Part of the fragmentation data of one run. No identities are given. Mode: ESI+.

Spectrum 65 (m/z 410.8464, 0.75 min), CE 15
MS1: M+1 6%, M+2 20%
'140.068': 41, '153.062': 19, '163.969': 100, '233.062': 18, '286.095': 18, '288.983': 83, '314.259': 16, '319.863': 17, '375.155': 27, '401.967': 19

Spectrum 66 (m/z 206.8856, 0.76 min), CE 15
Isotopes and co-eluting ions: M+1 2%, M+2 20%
'121.065': 100, '146.081': 57

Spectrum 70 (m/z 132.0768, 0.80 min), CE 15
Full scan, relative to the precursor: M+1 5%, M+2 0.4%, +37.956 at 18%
'53.986': 66, '81.903': 97, '86.631': 93, '107.339': 100, '111.281': 62, '132.079': 69

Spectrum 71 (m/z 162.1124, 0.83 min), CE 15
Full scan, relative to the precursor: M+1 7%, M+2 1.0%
'60.082': 28, '85.031': 57, '98.061': 25, '102.091': 51, '103.038': 18, '103.042': 20, '162.113': 100, '162.116': 61

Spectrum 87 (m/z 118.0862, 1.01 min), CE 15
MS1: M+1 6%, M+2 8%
'91.058': 17, '102.048': 17, '102.093': 28, '103.057': 40, '103.099': 17, '103.855': 55, '118.086': 100

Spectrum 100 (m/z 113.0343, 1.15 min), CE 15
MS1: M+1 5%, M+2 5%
'77.451': 78, '96.006': 83, '113.034': 100

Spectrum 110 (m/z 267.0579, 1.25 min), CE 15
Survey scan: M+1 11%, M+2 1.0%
'66.940': 67, '101.872': 69, '114.038': 100, '121.934': 61, '124.070': 56, '132.883': 94, '136.063': 99, '137.045': 56, '146.900': 60, '232.196': 68

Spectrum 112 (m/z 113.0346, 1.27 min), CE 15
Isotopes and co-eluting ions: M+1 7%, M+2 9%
'68.012': 37, '72.934': 29, '96.011': 27, '110.863': 100

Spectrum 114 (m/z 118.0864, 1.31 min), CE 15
'54.531': 62, '61.981': 59, '80.046': 66, '91.055': 100

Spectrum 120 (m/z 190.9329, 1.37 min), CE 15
'88.906': 41, '107.050': 59, '112.952': 54, '132.046': 30, '132.905': 100, '134.908': 35, '135.047': 36, '150.982': 35, '152.003': 31, '174.992': 31

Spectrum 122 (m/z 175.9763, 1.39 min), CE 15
'81.052': 74, '85.104': 73, '96.089': 74, '115.058': 56, '116.973': 44, '117.035': 100, '117.998': 85, '120.951': 53, '136.023': 53, '136.930': 59

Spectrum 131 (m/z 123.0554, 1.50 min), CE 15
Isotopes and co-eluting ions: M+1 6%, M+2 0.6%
'123.054': 100, '123.206': 53

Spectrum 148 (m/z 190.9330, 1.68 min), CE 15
'88.934': 42, '107.052': 39, '109.903': 34, '134.900': 29, '138.893': 43, '150.917': 36, '168.922': 29, '173.074': 33, '174.102': 30, '174.996': 100

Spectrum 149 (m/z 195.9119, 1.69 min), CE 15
'87.945': 41, '96.078': 46, '108.051': 33, '110.974': 44, '118.921': 45, '120.954': 100, '122.951': 51, '122.968': 34, '136.930': 95, '149.957': 36

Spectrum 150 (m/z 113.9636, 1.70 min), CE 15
'90.048': 47, '91.053': 100, '96.007': 62

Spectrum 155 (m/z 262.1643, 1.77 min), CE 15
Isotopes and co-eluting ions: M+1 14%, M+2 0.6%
'85.027': 69, '133.911': 100, '144.865': 21, '144.897': 38, '147.916': 22, '151.923': 29, '190.002': 46, '190.966': 21, '209.870': 25, '209.876': 23

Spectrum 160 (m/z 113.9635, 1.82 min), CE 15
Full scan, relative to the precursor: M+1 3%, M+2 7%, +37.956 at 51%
'84.995': 100

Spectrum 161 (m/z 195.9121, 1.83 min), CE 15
'72.937': 51, '114.953': 92, '124.904': 100, '136.931': 54, '137.016': 76, '138.950': 41, '138.961': 51, '139.940': 78, '156.960': 76

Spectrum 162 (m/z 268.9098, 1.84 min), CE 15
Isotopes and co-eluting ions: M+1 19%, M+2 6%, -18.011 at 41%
'123.022': 47, '132.904': 57, '136.059': 71, '136.065': 100, '152.066': 54, '161.073': 74, '202.857': 56, '210.012': 43, '210.882': 61, '219.076': 62

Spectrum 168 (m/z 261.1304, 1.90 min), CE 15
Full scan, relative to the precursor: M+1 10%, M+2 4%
'112.992': 4, '127.952': 5, '133.911': 5, '151.921': 7, '151.925': 9, '159.085': 7, '170.120': 5, '209.869': 5, '210.090': 4, '261.131': 100

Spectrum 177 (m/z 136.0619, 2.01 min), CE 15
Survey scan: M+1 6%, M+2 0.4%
'82.041': 51, '82.941': 29, '92.023': 35, '96.959': 96, '109.128': 43, '111.091': 37, '111.996': 57, '119.030': 100, '136.062': 43

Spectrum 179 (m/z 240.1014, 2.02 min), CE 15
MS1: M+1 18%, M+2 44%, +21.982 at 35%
'81.950': 41, '113.960': 47, '124.074': 47, '127.867': 37, '128.004': 52, '132.904': 48, '153.052': 38, '197.127': 46, '214.042': 43, '224.089': 100

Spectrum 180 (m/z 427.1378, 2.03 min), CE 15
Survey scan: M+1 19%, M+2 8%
'113.034': 52, '180.094': 62, '220.987': 70, '236.954': 59, '255.972': 100, '266.076': 73, '285.050': 56, '302.130': 91, '311.122': 58, '364.069': 52

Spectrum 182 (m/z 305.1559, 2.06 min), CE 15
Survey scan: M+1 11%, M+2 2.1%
'69.070': 1, '84.045': 1, '85.028': 2, '97.064': 1, '125.059': 2, '126.064': 1, '143.035': 1, '185.030': 1, '209.875': 2, '305.156': 100

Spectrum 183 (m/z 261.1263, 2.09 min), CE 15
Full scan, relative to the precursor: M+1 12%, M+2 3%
'91.056': 7, '111.057': 7, '120.075': 7, '145.047': 9, '151.921': 8, '203.114': 7, '208.011': 9, '215.136': 6, '219.868': 7, '261.130': 100

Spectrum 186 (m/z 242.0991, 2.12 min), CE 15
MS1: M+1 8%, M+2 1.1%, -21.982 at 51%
'122.060': 45, '123.115': 100, '126.968': 42, '154.979': 47, '155.861': 67, '170.030': 47, '185.053': 37, '204.919': 45, '221.833': 39, '224.081': 85

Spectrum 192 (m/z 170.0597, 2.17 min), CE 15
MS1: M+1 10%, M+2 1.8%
'70.941': 48, '89.940': 100, '91.054': 67, '92.048': 35, '116.925': 43, '127.054': 60, '127.848': 40, '144.080': 44, '157.089': 40, '170.056': 52

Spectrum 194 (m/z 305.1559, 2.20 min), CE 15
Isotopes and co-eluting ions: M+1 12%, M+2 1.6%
'209.875': 1, '305.156': 100

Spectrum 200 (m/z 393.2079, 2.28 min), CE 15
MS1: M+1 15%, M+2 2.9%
'393.208': 100

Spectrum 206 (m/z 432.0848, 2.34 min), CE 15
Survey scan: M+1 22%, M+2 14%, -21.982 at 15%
'70.972': 5, '210.020': 8, '261.028': 12, '261.034': 32, '357.051': 11, '368.971': 6, '373.082': 8, '375.068': 7, '381.363': 6, '432.086': 100

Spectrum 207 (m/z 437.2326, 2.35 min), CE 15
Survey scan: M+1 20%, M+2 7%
'437.234': 100

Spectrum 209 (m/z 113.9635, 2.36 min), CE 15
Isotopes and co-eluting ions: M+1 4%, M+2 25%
'104.955': 100

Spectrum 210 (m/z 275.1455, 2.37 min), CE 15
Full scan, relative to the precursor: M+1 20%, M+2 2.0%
'109.052': 16, '110.058': 56, '151.027': 16, '151.922': 24, '157.054': 54, '167.915': 21, '168.116': 20, '195.912': 21, '201.048': 57, '275.147': 100

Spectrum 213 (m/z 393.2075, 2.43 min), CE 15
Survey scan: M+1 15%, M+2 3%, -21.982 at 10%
'134.097': 8, '182.905': 6, '185.013': 6, '307.079': 5, '324.219': 7, '335.151': 7, '352.406': 7, '363.062': 5, '379.140': 9, '393.206': 100

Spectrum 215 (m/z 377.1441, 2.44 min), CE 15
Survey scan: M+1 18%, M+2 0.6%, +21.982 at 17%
'155.018': 82, '181.104': 73, '195.118': 98, '228.102': 80, '239.936': 71, '248.923': 84, '286.090': 100, '339.163': 80, '344.067': 75, '377.139': 95

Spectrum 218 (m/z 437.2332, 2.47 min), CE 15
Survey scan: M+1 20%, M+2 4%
'437.233': 100

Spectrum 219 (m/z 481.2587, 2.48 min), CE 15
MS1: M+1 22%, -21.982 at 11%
'481.260': 100

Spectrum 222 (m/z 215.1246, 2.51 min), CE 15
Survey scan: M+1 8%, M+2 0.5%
'99.044': 100, '115.943': 30, '126.975': 48, '130.944': 30, '137.948': 85, '160.070': 41, '173.079': 41, '174.878': 78, '206.210': 96, '215.122': 46

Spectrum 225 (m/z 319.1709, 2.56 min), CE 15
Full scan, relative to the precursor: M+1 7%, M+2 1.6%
'132.905': 86, '162.029': 100, '192.948': 82, '193.194': 67, '199.893': 71, '206.026': 67, '227.081': 100, '230.098': 65, '236.856': 100, '244.142': 75

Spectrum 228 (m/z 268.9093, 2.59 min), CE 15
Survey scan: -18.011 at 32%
'102.044': 56, '109.048': 52, '110.976': 55, '128.060': 49, '145.870': 49, '185.069': 62, '197.130': 53, '210.877': 68, '210.883': 100, '211.147': 62

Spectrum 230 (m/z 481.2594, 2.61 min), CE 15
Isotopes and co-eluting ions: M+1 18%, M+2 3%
'481.260': 100

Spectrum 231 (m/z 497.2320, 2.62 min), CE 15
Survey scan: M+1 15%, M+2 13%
'126.022': 2, '129.932': 2, '183.117': 2, '189.039': 3, '233.066': 4, '238.922': 3, '348.055': 2, '360.033': 2, '387.681': 3, '497.232': 100

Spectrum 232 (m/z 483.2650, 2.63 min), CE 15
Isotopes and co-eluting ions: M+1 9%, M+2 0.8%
'444.534': 1, '483.265': 100

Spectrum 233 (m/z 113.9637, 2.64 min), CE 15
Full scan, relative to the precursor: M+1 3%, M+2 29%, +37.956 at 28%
'56.323': 100

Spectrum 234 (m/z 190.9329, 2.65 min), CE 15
'119.083': 100, '124.011': 49, '131.899': 51, '132.904': 44, '134.057': 78, '134.076': 58, '147.057': 58, '150.914': 71, '155.026': 64, '168.925': 53

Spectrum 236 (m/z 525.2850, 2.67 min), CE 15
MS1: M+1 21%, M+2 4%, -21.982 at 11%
'525.285': 100

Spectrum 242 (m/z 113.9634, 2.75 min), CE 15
'58.028': 53, '60.944': 100, '61.984': 56, '63.066': 48, '63.951': 74, '69.902': 38, '71.011': 41, '72.993': 61, '77.975': 87, '103.998': 56

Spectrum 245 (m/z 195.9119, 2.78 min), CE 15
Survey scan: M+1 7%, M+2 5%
'72.936': 100, '89.938': 55, '115.965': 97, '125.013': 76, '128.060': 52, '135.167': 55, '140.045': 97, '140.957': 88, '168.075': 100, '169.858': 64

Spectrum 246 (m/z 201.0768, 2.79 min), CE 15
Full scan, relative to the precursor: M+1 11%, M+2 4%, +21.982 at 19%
'96.962': 100, '111.890': 48, '128.047': 90, '132.052': 44, '138.099': 71, '147.996': 46, '156.100': 76, '171.110': 83, '171.861': 100, '181.063': 63

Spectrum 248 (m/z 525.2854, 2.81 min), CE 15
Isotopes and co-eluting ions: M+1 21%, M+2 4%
'525.285': 100

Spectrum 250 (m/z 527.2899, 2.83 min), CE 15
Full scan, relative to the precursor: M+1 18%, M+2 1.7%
'70.064': 19, '120.079': 20, '127.089': 18, '159.095': 15, '183.150': 17, '230.923': 13, '340.849': 15, '397.930': 15, '425.909': 13, '527.291': 100

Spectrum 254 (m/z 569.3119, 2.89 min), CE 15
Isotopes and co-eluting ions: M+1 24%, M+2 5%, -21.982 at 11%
'569.312': 100

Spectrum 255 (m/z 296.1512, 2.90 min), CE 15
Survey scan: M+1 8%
'105.070': 100, '154.023': 62, '168.119': 52, '180.097': 62, '197.109': 57, '204.008': 67, '233.972': 73, '244.141': 56, '247.967': 68, '248.047': 63

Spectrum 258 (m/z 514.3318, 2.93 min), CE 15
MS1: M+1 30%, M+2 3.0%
'86.098': 41, '157.052': 29, '175.116': 53, '228.170': 29, '241.157': 40, '321.108': 33, '370.193': 43, '485.368': 46, '495.266': 32, '514.329': 100

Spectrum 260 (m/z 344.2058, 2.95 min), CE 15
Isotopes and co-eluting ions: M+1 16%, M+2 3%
'95.086': 100, '101.878': 67, '123.108': 61, '155.087': 71, '180.188': 57, '195.114': 61, '242.164': 61, '295.199': 66, '321.268': 63, '344.202': 84

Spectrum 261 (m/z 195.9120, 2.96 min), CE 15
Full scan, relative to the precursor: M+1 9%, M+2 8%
'69.995': 35, '116.930': 31, '120.954': 100, '121.953': 30, '127.865': 28, '127.891': 27, '132.902': 23, '188.993': 42, '189.827': 18

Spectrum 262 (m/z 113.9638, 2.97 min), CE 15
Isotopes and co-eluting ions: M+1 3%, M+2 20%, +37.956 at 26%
'69.266': 100

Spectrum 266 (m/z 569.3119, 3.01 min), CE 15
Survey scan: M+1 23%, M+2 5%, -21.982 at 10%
'569.312': 100

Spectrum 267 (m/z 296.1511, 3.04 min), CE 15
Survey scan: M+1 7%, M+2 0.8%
'113.004': 100, '113.962': 36, '154.051': 44, '183.853': 89, '189.872': 45, '204.838': 35, '211.110': 41, '213.889': 44, '215.067': 85, '216.981': 34

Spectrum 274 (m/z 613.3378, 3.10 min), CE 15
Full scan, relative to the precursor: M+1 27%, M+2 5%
'613.338': 100

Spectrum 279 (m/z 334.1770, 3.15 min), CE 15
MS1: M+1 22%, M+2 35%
'120.056': 100, '120.060': 89, '121.060': 36, '122.055': 52, '123.118': 36, '130.068': 41, '134.910': 39, '249.752': 40, '251.829': 54, '332.318': 65

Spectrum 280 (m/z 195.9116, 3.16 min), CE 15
'60.987': 32, '72.936': 30, '78.986': 91, '113.940': 100, '117.933': 29, '120.953': 57, '138.964': 79, '141.103': 27

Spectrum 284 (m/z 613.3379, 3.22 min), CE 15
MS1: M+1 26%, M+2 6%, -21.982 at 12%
'613.338': 100

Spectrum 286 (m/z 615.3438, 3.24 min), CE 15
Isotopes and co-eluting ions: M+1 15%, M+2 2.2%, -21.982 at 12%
'268.099': 4, '328.723': 5, '468.950': 7, '479.384': 5, '497.686': 5, '528.213': 5, '529.257': 5, '537.273': 4, '557.683': 5, '615.345': 100

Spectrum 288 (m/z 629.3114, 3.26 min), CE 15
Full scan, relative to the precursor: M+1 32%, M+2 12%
'101.069': 49, '403.766': 53, '406.686': 46, '409.169': 64, '507.744': 64, '523.319': 100, '577.944': 83, '587.408': 65, '598.210': 58, '629.315': 72

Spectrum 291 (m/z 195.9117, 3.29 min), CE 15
'72.938': 85, '84.961': 48, '114.967': 74, '117.891': 62, '118.921': 53, '138.966': 100, '141.932': 97, '147.013': 59, '156.964': 62, '182.884': 100

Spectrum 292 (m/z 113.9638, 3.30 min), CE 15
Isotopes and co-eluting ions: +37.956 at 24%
'86.869': 100

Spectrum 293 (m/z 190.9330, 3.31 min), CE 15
'77.040': 72, '91.056': 89, '107.049': 100, '108.960': 43, '132.904': 68, '135.043': 81, '135.057': 96, '142.879': 81, '160.932': 50, '163.096': 48

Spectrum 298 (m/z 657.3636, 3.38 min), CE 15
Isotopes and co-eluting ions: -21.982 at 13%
'567.844': 1, '657.363': 100

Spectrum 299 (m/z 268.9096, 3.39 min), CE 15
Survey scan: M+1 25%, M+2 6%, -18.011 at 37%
'84.959': 40, '95.071': 100, '118.062': 32, '131.088': 37, '132.904': 81, '139.865': 33, '155.860': 47, '166.930': 40, '174.098': 35, '202.106': 64

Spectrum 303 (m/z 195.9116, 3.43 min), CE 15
'56.941': 36, '60.987': 44, '69.949': 29, '80.964': 34, '113.964': 39, '121.950': 28, '125.995': 100, '128.987': 34, '138.966': 81, '162.096': 88

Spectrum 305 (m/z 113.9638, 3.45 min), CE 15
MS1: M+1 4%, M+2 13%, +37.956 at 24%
'56.827': 100

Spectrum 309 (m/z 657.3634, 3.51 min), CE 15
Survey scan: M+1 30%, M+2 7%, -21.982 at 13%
'657.363': 100

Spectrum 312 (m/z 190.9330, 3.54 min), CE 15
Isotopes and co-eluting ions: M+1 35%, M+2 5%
'78.047': 71, '107.049': 100, '113.960': 33, '123.051': 69, '131.083': 71, '131.972': 49, '132.903': 36, '149.115': 35, '168.925': 69

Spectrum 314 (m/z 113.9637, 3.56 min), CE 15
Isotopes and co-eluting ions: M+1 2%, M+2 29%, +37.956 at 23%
'54.900': 56, '55.036': 100, '64.093': 29, '74.046': 25, '84.004': 51, '92.081': 51, '97.987': 25, '101.919': 26, '105.892': 29, '107.917': 33

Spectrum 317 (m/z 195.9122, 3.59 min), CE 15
'72.939': 62, '120.953': 100, '131.056': 35, '132.069': 91, '133.075': 81, '133.083': 51, '148.060': 57, '156.980': 38, '169.100': 43, '181.098': 39

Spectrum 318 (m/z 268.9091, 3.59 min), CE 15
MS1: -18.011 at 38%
'128.874': 54, '132.904': 54, '141.957': 76, '179.069': 74, '185.885': 63, '198.932': 100, '208.856': 67, '215.126': 76, '215.787': 61, '228.896': 50

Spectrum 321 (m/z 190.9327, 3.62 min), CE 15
'107.050': 51, '131.061': 17, '132.067': 25, '132.903': 39, '135.044': 100, '143.841': 32, '148.065': 38, '168.927': 19, '170.914': 19, '175.124': 39

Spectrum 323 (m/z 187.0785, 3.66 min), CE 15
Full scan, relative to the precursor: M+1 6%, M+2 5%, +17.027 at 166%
'72.937': 55, '98.986': 100, '100.930': 59, '124.897': 76, '144.081': 67, '145.066': 62, '145.074': 58, '145.079': 87, '175.027': 61

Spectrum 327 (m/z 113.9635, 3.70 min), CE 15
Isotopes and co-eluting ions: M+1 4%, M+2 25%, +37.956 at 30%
'51.364': 100

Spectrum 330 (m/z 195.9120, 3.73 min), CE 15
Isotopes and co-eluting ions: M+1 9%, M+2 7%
'71.088': 49, '72.937': 100, '113.964': 62, '115.965': 70, '117.939': 76, '127.055': 49, '139.904': 49, '156.969': 70, '168.184': 57, '180.061': 51

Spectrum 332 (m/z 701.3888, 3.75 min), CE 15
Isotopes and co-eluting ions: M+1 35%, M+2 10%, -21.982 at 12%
'631.812': 1, '701.389': 100

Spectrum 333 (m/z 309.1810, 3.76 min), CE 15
'192.871': 9, '209.873': 100, '210.869': 6, '210.876': 22, '227.884': 24, '228.886': 4, '245.889': 4, '250.898': 20, '251.900': 7, '268.907': 4

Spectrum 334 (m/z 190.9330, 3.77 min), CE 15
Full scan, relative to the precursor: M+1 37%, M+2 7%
'97.934': 38, '105.960': 50, '146.891': 100, '148.076': 61, '150.912': 39, '150.917': 41

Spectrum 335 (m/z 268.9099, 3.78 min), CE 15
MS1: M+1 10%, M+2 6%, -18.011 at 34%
'72.937': 39, '91.054': 58, '132.928': 39, '159.997': 43, '167.918': 50, '169.073': 71, '189.942': 50, '192.872': 43, '196.878': 45, '228.893': 100

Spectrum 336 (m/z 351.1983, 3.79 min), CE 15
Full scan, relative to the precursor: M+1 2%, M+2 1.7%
'133.081': 98, '164.872': 90, '171.863': 78, '182.117': 53, '185.928': 57, '202.127': 65, '244.236': 57, '279.710': 100, '290.878': 53, '309.157': 57

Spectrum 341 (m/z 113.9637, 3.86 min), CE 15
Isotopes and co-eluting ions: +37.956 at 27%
'98.729': 100

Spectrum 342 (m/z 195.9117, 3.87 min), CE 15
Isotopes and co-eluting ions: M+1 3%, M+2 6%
'72.938': 100, '89.942': 37, '97.970': 29, '135.041': 62, '138.954': 27, '150.089': 31, '158.923': 37, '162.130': 27

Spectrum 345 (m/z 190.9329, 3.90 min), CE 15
'70.065': 64, '89.058': 40, '107.051': 52, '110.010': 45, '122.966': 45, '132.902': 87, '132.906': 38, '135.042': 100, '157.921': 55, '174.187': 40

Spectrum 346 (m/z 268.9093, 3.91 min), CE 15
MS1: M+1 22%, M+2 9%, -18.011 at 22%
'120.864': 39, '130.066': 67, '132.904': 39, '156.887': 92, '165.068': 100, '166.930': 67, '169.870': 43, '189.888': 42, '208.119': 53, '210.896': 39

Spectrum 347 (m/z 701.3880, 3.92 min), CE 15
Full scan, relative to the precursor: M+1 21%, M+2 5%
'184.073': 42, '275.087': 64, '311.997': 23, '341.310': 29, '403.720': 25, '424.228': 27, '523.659': 23, '576.220': 25, '701.383': 100, '701.398': 31

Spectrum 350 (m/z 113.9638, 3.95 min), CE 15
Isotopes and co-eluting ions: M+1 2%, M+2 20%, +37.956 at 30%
'52.951': 89, '53.041': 38, '67.901': 85, '73.001': 59, '78.977': 23, '91.079': 32, '98.034': 27, '102.898': 100, '111.126': 35

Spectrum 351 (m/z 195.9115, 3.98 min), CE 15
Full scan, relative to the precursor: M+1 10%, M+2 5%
'72.937': 79, '74.937': 65, '89.937': 53, '93.953': 62, '115.965': 74, '118.917': 100, '135.044': 82, '138.948': 76, '140.980': 96, '142.019': 76

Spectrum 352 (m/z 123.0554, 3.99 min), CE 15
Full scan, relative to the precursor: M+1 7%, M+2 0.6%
'73.765': 31, '123.058': 100

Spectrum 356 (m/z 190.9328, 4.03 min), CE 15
'77.884': 77, '107.047': 62, '107.119': 62, '109.902': 62, '118.965': 100, '135.044': 77, '167.072': 69, '181.928': 94, '182.805': 67, '186.920': 98

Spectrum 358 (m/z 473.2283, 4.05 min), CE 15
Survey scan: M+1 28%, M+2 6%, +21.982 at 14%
'158.085': 21, '163.029': 23, '164.034': 34, '165.045': 21, '191.062': 77, '192.061': 18, '411.153': 19, '423.348': 19, '473.222': 41, '473.234': 100

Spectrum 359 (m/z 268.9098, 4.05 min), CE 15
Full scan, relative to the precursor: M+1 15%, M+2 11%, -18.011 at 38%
'140.958': 68, '152.905': 40, '157.101': 43, '166.934': 46, '172.864': 50, '181.125': 62, '208.116': 76, '210.882': 100, '226.923': 56, '256.106': 43

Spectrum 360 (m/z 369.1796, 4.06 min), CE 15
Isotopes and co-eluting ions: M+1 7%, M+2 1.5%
'169.101': 43, '173.075': 100, '203.110': 60, '241.138': 63, '273.845': 55, '282.961': 49, '289.800': 78, '299.180': 83, '338.779': 45, '360.663': 45

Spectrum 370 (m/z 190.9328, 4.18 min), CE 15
'107.049': 35, '114.095': 27, '135.045': 27, '146.978': 100

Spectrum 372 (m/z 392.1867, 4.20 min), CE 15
'99.045': 70, '105.964': 75, '132.900': 58, '141.969': 81, '160.058': 61, '162.044': 100, '189.000': 59, '189.041': 62, '233.068': 84, '287.936': 58

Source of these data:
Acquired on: Waters SYNAPT G2-S
